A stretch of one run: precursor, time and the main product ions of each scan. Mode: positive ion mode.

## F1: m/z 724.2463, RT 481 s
data = [(685.4377, 100.0), (686.4418, 39.1), (724.2454, 19.1), (709.7321, 9.1), (687.4432, 8.3), (720.7436, 7.0), (720.9879, 5.4), (721.2430, 5.4), (710.2351, 4.4), (709.9803, 4.0), (709.4877, 3.3), (721.4901, 2.4), (703.4456, 2.3), (721.7537, 2.3)]

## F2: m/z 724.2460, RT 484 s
data = [(685.4360, 100.0), (686.4404, 41.1), (724.2462, 21.0), (687.4401, 7.7), (709.7330, 7.1), (721.2402, 5.2), (710.2342, 5.0), (709.9883, 4.6), (720.9904, 4.5), (709.4859, 4.4), (720.7410, 4.3), (721.4901, 4.3), (720.4865, 3.1), (710.4866, 2.1)]

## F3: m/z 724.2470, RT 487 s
data = [(685.4382, 100.0), (686.4406, 42.2), (724.2467, 20.0), (687.4453, 10.0), (720.9962, 9.6), (709.4841, 8.7), (720.7449, 7.7), (709.7420, 5.5), (709.9860, 5.3), (721.4971, 3.9), (721.2465, 3.7), (710.2375, 3.6), (703.4507, 1.7), (710.4928, 1.6)]

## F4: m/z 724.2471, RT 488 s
data = [(685.4384, 100.0), (686.4418, 36.9), (724.2477, 23.0), (687.4441, 8.4), (709.7357, 8.2), (720.7432, 8.0), (720.9971, 7.4), (709.9882, 6.0), (709.4842, 5.3), (721.2517, 4.4), (721.4974, 4.2), (710.2397, 3.3), (710.4905, 2.4), (720.4918, 1.9)]

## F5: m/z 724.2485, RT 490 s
data = [(685.4377, 100.0), (686.4415, 41.7), (724.2485, 18.3), (687.4473, 7.1), (709.7361, 6.6), (709.9898, 6.0), (709.4843, 5.8), (721.2452, 5.8), (720.9937, 5.0), (720.7417, 4.2), (710.2350, 3.3), (710.4905, 2.7), (721.4970, 2.1), (695.4838, 1.3)]

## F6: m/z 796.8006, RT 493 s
data = [(796.7992, 100.0), (794.5737, 6.9), (782.5345, 6.3), (793.7953, 4.6), (794.0379, 3.6), (782.7888, 3.6), (782.2960, 3.1), (794.2992, 2.8), (793.5449, 2.8), (779.0306, 2.4), (782.0432, 2.2), (438.2827, 2.0), (435.2838, 1.9), (532.0200, 1.8)]

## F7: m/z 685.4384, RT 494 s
data = [(685.4386, 100.0)]

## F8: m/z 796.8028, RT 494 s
data = [(796.8013, 100.0), (782.5424, 6.9), (793.7881, 5.3), (782.2934, 4.1), (794.2986, 4.1), (794.0471, 4.0), (794.5693, 3.4), (793.5472, 3.2), (782.7941, 2.6), (435.2806, 2.5), (554.3724, 2.5), (525.3485, 2.3), (496.3250, 2.1), (782.0499, 2.1)]

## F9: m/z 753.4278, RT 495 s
data = [(685.4384, 100.0), (686.4431, 44.2), (88.0757, 13.7), (687.4433, 11.6), (709.7383, 2.5), (688.4501, 2.1), (519.2608, 1.9), (738.7544, 1.8), (750.2665, 1.8), (735.5057, 1.6), (709.4887, 1.5), (726.4653, 1.4), (724.4867, 1.4), (724.0002, 1.3)]

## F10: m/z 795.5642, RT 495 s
data = [(793.5426, 100.0), (793.7950, 95.8), (794.0427, 80.7), (782.5443, 74.5), (795.5626, 60.3), (782.7863, 53.9), (554.3693, 51.3), (474.3094, 51.1), (782.2888, 47.4), (493.6546, 46.5), (779.5367, 45.7), (641.4396, 42.9), (779.2811, 39.3), (130.1292, 36.2)]

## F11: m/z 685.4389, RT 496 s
data = [(685.4394, 100.0)]

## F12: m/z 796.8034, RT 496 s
data = [(796.8005, 100.0), (793.7985, 4.4), (782.5378, 4.2), (794.0431, 4.2), (793.5427, 3.5), (794.2969, 3.4), (794.5736, 2.9), (612.4133, 2.7), (794.5461, 2.6), (782.2978, 2.6), (782.7958, 2.4), (583.8962, 2.3), (409.2576, 2.3), (757.5197, 2.2)]

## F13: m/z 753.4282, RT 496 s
data = [(685.4391, 100.0), (686.4415, 44.6), (687.4431, 10.8), (88.0757, 10.3), (688.4485, 2.0), (703.4435, 1.5), (89.0793, 1.3), (519.2527, 1.1), (735.5105, 1.1)]

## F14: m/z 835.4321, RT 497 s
data = [(685.4389, 100.0), (686.4415, 44.1), (796.8027, 16.2), (797.0540, 12.0), (687.4461, 9.6), (797.3013, 9.3), (833.3299, 6.9), (796.5521, 6.8), (833.8268, 5.2), (833.5720, 5.1), (833.0753, 4.9), (797.5541, 3.8), (811.5604, 3.2), (688.4523, 2.5)]

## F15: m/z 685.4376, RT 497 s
data = [(685.4366, 100.0)]

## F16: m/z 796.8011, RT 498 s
data = [(796.7992, 100.0), (793.7943, 3.7), (794.0381, 3.4), (793.5422, 3.3), (782.5381, 3.0), (782.2875, 2.7), (473.9733, 2.7), (783.0349, 2.5), (757.5210, 2.5), (794.2956, 2.5), (467.3016, 2.4), (409.2533, 2.1), (794.5496, 1.9), (641.4297, 1.7)]

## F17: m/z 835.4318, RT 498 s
data = [(685.4359, 100.0), (686.4399, 41.3), (796.8004, 13.7), (687.4441, 11.3), (797.0504, 10.2), (797.3029, 7.0), (796.5496, 7.0), (833.3265, 6.9), (833.5712, 5.8), (797.5533, 4.5), (833.8251, 4.2), (811.5610, 3.3), (797.8080, 3.1), (833.0731, 3.0)]

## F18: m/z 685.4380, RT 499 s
data = [(685.4377, 100.0)]

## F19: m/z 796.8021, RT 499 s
data = [(796.8017, 100.0), (794.0447, 5.7), (793.5421, 3.7), (793.7933, 3.6), (782.2910, 3.3), (782.5381, 3.3), (612.4141, 3.1), (779.5255, 2.8), (794.5408, 2.5), (782.7916, 2.3), (454.9654, 2.3), (783.0450, 2.1), (493.3205, 2.1), (473.9756, 2.0)]

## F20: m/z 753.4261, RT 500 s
data = [(685.4373, 100.0), (686.4399, 47.4), (687.4432, 13.4), (88.0755, 7.1), (688.4482, 2.1), (703.4484, 1.8), (709.9905, 1.3), (709.7396, 1.1), (519.2555, 1.0)]

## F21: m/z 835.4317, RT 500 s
data = [(685.4373, 100.0), (686.4413, 40.0), (687.4449, 11.7), (796.7996, 9.2), (797.0532, 9.0), (833.3295, 5.8), (833.5735, 5.3), (796.5522, 5.0), (797.3051, 5.0), (833.8254, 4.2), (797.5504, 3.6), (833.0747, 3.5), (811.3150, 2.7), (688.4473, 2.5)]

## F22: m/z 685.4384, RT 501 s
data = [(685.4379, 100.0)]

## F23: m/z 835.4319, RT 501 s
data = [(685.4374, 100.0), (686.4412, 40.2), (687.4443, 10.4), (797.0504, 9.1), (796.7988, 7.0), (833.3224, 4.1), (833.5748, 3.9), (796.5518, 3.8), (797.3056, 3.4), (797.5511, 3.1), (833.0729, 3.0), (811.5607, 2.4), (833.8233, 1.9), (688.4465, 1.6)]

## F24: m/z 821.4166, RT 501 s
data = [(685.4376, 100.0), (686.4407, 42.5), (687.4450, 11.3), (158.1274, 6.9), (797.3040, 3.5), (797.0513, 3.3), (819.5626, 2.0), (797.5579, 1.9), (796.8023, 1.7), (782.7861, 1.6), (807.8082, 1.6), (808.3083, 1.6), (819.0605, 1.6), (688.4515, 1.6)]

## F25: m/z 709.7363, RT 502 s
data = [(607.3886, 100.0), (663.4567, 84.8), (551.3257, 80.8), (709.7358, 74.8), (495.2614, 35.3), (608.3934, 32.8), (664.4606, 28.9), (552.3312, 28.2), (665.4626, 14.5), (695.4763, 11.4), (438.2784, 9.5), (694.9753, 9.0), (609.3958, 8.1), (695.2299, 7.2)]

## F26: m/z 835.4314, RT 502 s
data = [(685.4377, 100.0), (686.4396, 46.3), (687.4415, 10.1), (797.0533, 7.6), (796.8030, 6.6), (796.5484, 5.1), (797.3058, 4.2), (833.3283, 4.2), (833.5724, 4.0), (797.5484, 3.0), (833.8293, 2.7), (833.0728, 2.2), (173.0544, 1.8), (797.8076, 1.3)]

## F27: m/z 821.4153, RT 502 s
data = [(685.4376, 100.0), (686.4406, 37.2), (687.4440, 10.4), (158.1275, 5.3), (797.0479, 2.7), (703.4516, 1.5), (807.8046, 1.5), (819.0670, 1.4), (688.4460, 1.3), (819.5601, 1.3), (156.9612, 1.1), (819.3187, 1.1), (796.7972, 1.1), (808.0572, 1.1)]

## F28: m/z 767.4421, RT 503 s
data = [(685.4362, 100.0), (686.4396, 44.7), (102.0936, 21.9), (687.4470, 9.3), (103.0978, 2.2), (688.4540, 1.8), (104.9581, 1.6), (101.0375, 1.6), (703.4532, 1.3), (765.4300, 1.1)]

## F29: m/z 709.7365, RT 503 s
data = [(607.3899, 100.0), (551.3257, 80.1), (663.4537, 77.2), (709.7332, 67.3), (495.2633, 45.0), (608.3936, 38.4), (664.4586, 27.4), (552.3328, 23.2), (496.2636, 13.7), (665.4553, 11.5), (695.4854, 8.5), (694.9699, 7.7), (467.2984, 7.0), (609.4051, 6.8)]

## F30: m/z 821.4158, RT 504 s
data = [(685.4371, 100.0), (686.4413, 41.3), (687.4450, 10.7), (158.1284, 4.5), (797.0546, 2.7), (797.3018, 2.4), (819.3169, 2.0), (819.5602, 2.0), (796.8004, 1.8), (797.5520, 1.5), (688.4472, 1.2), (703.4470, 1.1), (808.3073, 1.1)]

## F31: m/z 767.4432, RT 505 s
data = [(685.4384, 100.0), (686.4409, 51.4), (102.0937, 30.3), (687.4426, 11.7), (101.0377, 3.4), (688.4389, 2.7), (103.0979, 2.3), (724.2503, 1.9), (703.4451, 1.4), (104.9598, 1.1)]

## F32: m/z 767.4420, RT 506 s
data = [(685.4380, 100.0), (686.4415, 42.3), (102.0936, 26.3), (687.4424, 12.5), (101.0366, 2.7), (724.4955, 1.9), (688.4483, 1.7), (724.2540, 1.3), (104.9592, 1.1), (704.4595, 1.1), (703.4376, 1.0)]

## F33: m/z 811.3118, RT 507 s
data = [(811.3115, 100.0), (796.8013, 79.0), (797.0520, 62.4), (796.5491, 50.4), (808.0549, 47.3), (797.3041, 44.5), (807.8087, 38.3), (808.3081, 31.5), (797.5559, 20.2), (807.5543, 19.1), (808.5625, 17.1), (808.8082, 10.3), (685.4374, 8.9), (797.8043, 8.2)]

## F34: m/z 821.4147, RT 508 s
data = [(685.4371, 100.0), (686.4406, 38.6), (687.4431, 11.1), (158.1277, 6.7), (797.0489, 3.0), (797.3009, 2.9), (819.3200, 2.2), (688.4446, 2.0), (807.8053, 1.9), (797.5538, 1.6), (703.4417, 1.6), (796.8026, 1.5), (808.3028, 1.4), (819.0599, 1.3)]

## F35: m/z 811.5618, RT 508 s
data = [(811.5646, 100.0), (796.7999, 85.2), (797.0508, 79.8), (797.3038, 49.4), (808.0565, 41.7), (796.5472, 40.9), (807.8069, 39.1), (808.3076, 39.0), (797.5510, 28.5), (808.5665, 19.1), (685.4406, 12.2), (797.8001, 11.9), (808.8106, 10.8), (807.5616, 6.5)]

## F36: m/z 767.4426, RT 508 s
data = [(685.4367, 100.0), (686.4397, 44.1), (102.0936, 26.7), (687.4434, 10.7), (724.2472, 2.7), (688.4420, 2.5), (103.0959, 2.3), (101.0362, 1.8), (709.9872, 1.3), (724.4996, 1.1), (703.4467, 1.1), (104.9594, 1.1), (726.4636, 1.1)]

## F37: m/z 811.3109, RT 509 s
data = [(811.3107, 100.0), (796.8015, 70.9), (797.0516, 70.6), (808.0578, 39.3), (796.5516, 37.3), (797.3035, 35.9), (808.3068, 27.6), (807.8087, 27.1), (797.5503, 19.8), (807.5547, 16.1), (808.5619, 13.7), (808.8051, 9.1), (797.8033, 8.1), (685.4351, 5.5)]

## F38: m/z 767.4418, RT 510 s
data = [(685.4373, 100.0), (686.4402, 52.2), (102.0935, 30.2), (687.4424, 12.6), (724.2435, 4.1), (101.0356, 3.4), (103.0973, 3.3), (724.4917, 3.1), (723.9958, 2.4), (721.2524, 2.1), (104.9570, 1.9), (765.4264, 1.8), (703.4489, 1.7), (765.5224, 1.5)]

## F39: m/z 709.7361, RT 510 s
data = [(709.7360, 100.0), (607.3903, 55.9), (663.4528, 46.9), (551.3256, 46.5), (495.2624, 25.5), (664.4568, 18.1), (608.3909, 12.9), (695.4785, 11.4), (496.2675, 10.4), (552.3285, 10.2), (695.2267, 7.7), (665.4578, 6.3), (409.2561, 6.2), (695.7268, 4.4)]

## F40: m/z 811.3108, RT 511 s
data = [(811.3093, 100.0), (796.7996, 84.1), (797.0515, 79.6), (797.3014, 50.8), (796.5491, 49.5), (808.0563, 40.4), (807.8091, 37.1), (797.5505, 29.2), (808.3082, 27.9), (807.5544, 21.1), (808.5549, 17.7), (808.8106, 11.9), (797.8012, 7.9), (809.0590, 5.7)]

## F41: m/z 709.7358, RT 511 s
data = [(709.7360, 100.0), (663.4552, 31.3), (607.3890, 29.8), (551.3291, 19.6), (608.3932, 14.2), (495.2607, 13.0), (695.4756, 10.1), (664.4653, 7.9), (552.3313, 6.6), (695.2258, 6.0), (554.3679, 5.0), (707.4694, 4.8), (706.4857, 4.3), (496.3289, 4.1)]

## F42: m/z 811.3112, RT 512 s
data = [(811.3096, 100.0), (797.0521, 84.4), (796.8015, 83.2), (796.5497, 50.0), (808.0569, 49.1), (797.3023, 48.8), (807.8065, 42.5), (797.5508, 28.8), (808.3058, 28.4), (808.5550, 19.7), (807.5568, 19.3), (797.8027, 9.6), (808.8068, 8.1), (771.7741, 7.2)]

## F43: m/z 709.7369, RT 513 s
data = [(709.7338, 100.0), (607.3891, 26.0), (551.3281, 20.4), (663.4530, 19.7), (495.2633, 14.3), (664.4539, 9.6), (608.3909, 8.1), (695.4745, 7.4), (695.2227, 7.3), (172.9559, 5.9), (226.9309, 5.6), (694.9754, 4.7), (409.2617, 4.3), (552.3281, 4.1)]

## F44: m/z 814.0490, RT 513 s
data = [(811.3118, 100.0), (811.5613, 91.9), (796.7988, 70.7), (811.8126, 62.9), (797.0506, 62.2), (811.0601, 53.2), (797.2992, 47.1), (796.5491, 45.8), (812.0646, 30.0), (797.5496, 20.9), (812.3145, 14.1), (797.8002, 8.6), (810.8101, 5.8), (798.0471, 5.8)]

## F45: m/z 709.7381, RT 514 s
data = [(709.7380, 100.0), (607.3921, 25.8), (551.3277, 21.4), (663.4569, 17.2), (495.2640, 11.4), (608.3948, 9.7), (559.5098, 9.4), (695.2249, 9.1), (664.4588, 8.9), (695.4833, 7.6), (552.3331, 6.8), (695.7266, 6.0), (707.4666, 6.0), (254.9657, 5.4)]

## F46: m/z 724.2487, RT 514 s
data = [(685.4387, 100.0), (686.4428, 42.3), (724.2478, 10.9), (687.4449, 7.1), (709.7374, 3.6), (709.9879, 3.0), (720.9965, 2.7), (709.4857, 1.9), (721.2460, 1.9), (720.7404, 1.7), (703.4499, 1.5), (710.2426, 1.4), (721.4986, 1.1), (720.4941, 1.1)]

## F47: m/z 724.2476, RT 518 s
data = [(685.4362, 100.0), (686.4403, 41.7), (724.2488, 13.6), (687.4449, 7.9), (709.7358, 4.1), (709.9879, 3.2), (720.7443, 2.7), (720.9939, 2.5), (710.2349, 2.3), (709.4845, 2.2), (721.2468, 1.8), (721.4913, 1.3), (703.4500, 1.0)]

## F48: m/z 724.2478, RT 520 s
data = [(685.4363, 100.0), (686.4407, 38.5), (724.2447, 14.3), (687.4453, 8.0), (720.7418, 3.6), (709.7322, 3.3), (709.4842, 3.0), (709.9867, 2.9), (720.9952, 2.7), (721.2471, 2.3), (710.2393, 2.0), (721.4966, 1.9), (703.4506, 1.1), (559.5140, 1.0)]

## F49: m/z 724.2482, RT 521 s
data = [(685.4379, 100.0), (686.4421, 41.0), (724.2476, 13.4), (687.4448, 7.0), (709.9887, 4.7), (720.9892, 3.2), (720.7473, 3.1), (709.7388, 2.7), (721.4889, 2.2), (709.4910, 1.7), (721.2433, 1.6), (703.4534, 1.3), (710.2352, 1.3)]

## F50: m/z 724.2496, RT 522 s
data = [(685.4387, 100.0), (686.4418, 42.1), (724.2477, 18.2), (687.4448, 8.7), (709.7359, 4.6), (720.9935, 3.4), (720.7436, 3.0), (709.9843, 2.9), (721.2449, 2.4), (709.4859, 2.0), (710.2394, 1.9), (688.4471, 1.0), (703.4467, 1.0)]

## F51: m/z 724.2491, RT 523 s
data = [(685.4388, 100.0), (686.4412, 40.0), (724.2490, 18.4), (687.4468, 6.4), (709.7384, 5.1), (720.7473, 4.6), (720.9948, 3.6), (709.9919, 3.5), (709.4877, 3.5), (721.2475, 2.3), (710.2387, 2.3), (703.4506, 1.6), (721.5021, 1.4), (721.7490, 1.1)]

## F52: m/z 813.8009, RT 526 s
data = [(811.5621, 100.0), (811.3138, 97.7), (797.0536, 65.8), (811.8136, 64.8), (796.8010, 63.1), (811.0612, 57.3), (797.3037, 38.6), (796.5497, 35.3), (812.0643, 34.9), (797.5535, 28.7), (797.8070, 7.7), (810.8050, 7.3), (798.0623, 4.1), (798.3058, 3.2)]

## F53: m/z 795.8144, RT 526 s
data = [(793.7966, 100.0), (794.0428, 99.8), (794.2944, 76.6), (454.9665, 51.3), (793.5443, 43.6), (612.4130, 37.5), (473.9756, 36.3), (699.4776, 34.7), (583.3898, 33.8), (512.6700, 33.6), (493.3232, 32.5), (409.2572, 32.2), (467.8101, 32.0), (782.2928, 31.3)]

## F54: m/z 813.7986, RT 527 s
data = [(811.3133, 100.0), (811.5627, 95.0), (811.8132, 69.7), (796.8019, 67.3), (811.0610, 62.5), (797.0521, 60.4), (797.3040, 41.5), (796.5493, 40.9), (812.0659, 33.1), (797.5536, 23.4), (797.8055, 7.8), (810.8099, 5.2), (794.0369, 3.8), (768.2699, 3.4)]

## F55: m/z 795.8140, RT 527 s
data = [(793.7944, 100.0), (794.0428, 79.0), (473.9767, 55.4), (415.9304, 51.5), (699.4752, 46.9), (409.2578, 46.3), (757.5262, 45.5), (793.5516, 40.6), (496.3249, 39.5), (641.4326, 37.9), (782.5423, 37.5), (512.6729, 33.8), (612.9148, 33.8), (794.2921, 32.0)]

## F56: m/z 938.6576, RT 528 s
data = [(938.6622, 100.0), (918.9755, 9.7), (554.3666, 8.7), (811.0641, 7.4), (797.0487, 6.9), (409.2631, 6.6), (892.3678, 6.5), (584.3960, 6.2), (891.8642, 6.2), (796.8113, 6.1), (685.4329, 5.9), (496.3158, 5.5), (525.8454, 5.5), (817.0511, 5.4)]

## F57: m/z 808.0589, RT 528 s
data = [(808.0596, 100.0), (796.7999, 97.1), (797.0516, 64.5), (796.5468, 60.2), (805.0488, 49.8), (804.7987, 34.7), (805.2984, 33.1), (804.5474, 23.0), (805.5579, 21.8), (797.5593, 21.3), (797.3091, 16.2), (670.4529, 16.0), (805.7935, 13.9), (409.2578, 13.8)]

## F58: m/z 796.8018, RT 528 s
data = [(796.8007, 100.0), (794.0375, 3.5), (793.5400, 2.8), (793.7909, 2.5), (454.9617, 2.3), (794.2923, 2.2), (409.2587, 1.8), (699.4713, 1.7), (782.5350, 1.7), (435.2779, 1.7), (380.2345, 1.6), (493.3254, 1.5), (794.5461, 1.5), (612.4106, 1.5)]

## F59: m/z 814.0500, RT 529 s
data = [(811.3113, 100.0), (811.5627, 86.5), (811.8143, 68.4), (811.0602, 55.4), (796.8002, 54.5), (797.0516, 54.2), (796.5496, 40.4), (797.3029, 39.4), (812.0645, 33.1), (797.5542, 22.1), (812.3116, 15.5), (797.8014, 9.3), (810.8118, 5.5), (798.0535, 3.8)]

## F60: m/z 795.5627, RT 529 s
data = [(794.0448, 100.0), (793.7886, 81.2), (793.5487, 60.4), (782.5378, 51.0), (641.4331, 45.8), (583.3889, 40.3), (493.3207, 39.9), (728.9970, 39.6), (782.2891, 38.8), (554.3690, 36.7), (496.3220, 34.0), (435.2785, 33.8), (525.3495, 32.8), (758.0181, 32.5)]

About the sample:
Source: Paenibacillus
Acquired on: impact HD
Medium: BHI
Material: bacterial culture extract
Time: 48 h
Project: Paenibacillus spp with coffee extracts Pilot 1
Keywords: Paenibacillus, Coffee
Accession: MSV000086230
